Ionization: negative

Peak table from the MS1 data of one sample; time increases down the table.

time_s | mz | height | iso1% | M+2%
1145 | 116.924 | 1.7e1 | - | -
1145 | 217.856 | 1.1e1 | - | -
1145 | 103.948 | 4.1e0 | - | -
1145 | 115.914 | 4.1e0 | - | -
1146 | 115.924 | 5.2e0 | - | -
1146 | 182.881 | 3.0e0 | - | -
1146 | 146.937 | 2.4e1 | - | -
1146 | 525.688 | 3.0e0 | - | -
1147 | 162.985 | 1.6e1 | - | -
1148 | 165.898 | 4.5e0 | - | -
1149 | 469.771 | 9.1e0 | - | -
1149 | 183.013 | 2.0e1 | - | -
1150 | 118.994 | 7.1e0 | - | -
1150 | 465.786 | 3.0e0 | - | -
1150 | 570.691 | 5.1e0 | - | -
1150 | 275.022 | 5.1e0 | - | -
1150 | 305.822 | 4.1e0 | - | -
1151 | 158.895 | 6.1e0 | - | -
1151 | 180.895 | 6.1e0 | - | -
1152 | 424.757 | 3.0e0 | - | -
1153 | 162.978 | 1.7e1 | - | -
1153 | 103.921 | 1.5e1 | - | -
1153 | 130.888 | 5.1e0 | - | -
1154 | 206.970 | 2.3e1 | - | -
1154 | 134.990 | 1.5e1 | - | -
1154 | 162.892 | 1.5e1 | - | -
1154 | 132.874 | 5.1e0 | - | -
1155 | 658.610 | 3.0e0 | - | -
1155 | 218.871 | 9.2e0 | - | -
1156 | 498.765 | 2.0e0 | - | -
1157 | 183.010 | 1.5e1 | - | -
1157 | 541.714 | 6.1e0 | - | -
1157 | 615.676 | 2.0e0 | - | -
1158 | 173.866 | 1.9e1 | - | -
1159 | 164.895 | 8.1e0 | - | -
1159 | 158.889 | 4.1e0 | - | -
1159 | 100.937 | 3.0e0 | - | -
1159 | 138.002 | 3.0e0 | - | -
1159 | 162.977 | 1.4e1 | - | -
1159 | 115.915 | 5.1e0 | - | -
1160 | 687.615 | 2.0e0 | - | -
1161 | 173.871 | 1.9e1 | - | -
1161 | 151.917 | 4.8e0 | - | -
1161 | 379.763 | 3.0e0 | - | -
1161 | 245.864 | 4.1e0 | - | -
1162 | 158.886 | 5.6e0 | - | -
1162 | 295.836 | 3.0e0 | - | -
1163 | 263.862 | 9.1e0 | - | -
1163 | 192.924 | 2.0e0 | - | -
1163 | 140.890 | 4.1e0 | - | -
1166 | 173.867 | 1.8e1 | - | -
1166 | 178.836 | 5.1e0 | - | -
1167 | 132.866 | 5.9e0 | - | -
1167 | 136.867 | 3.0e0 | - | -
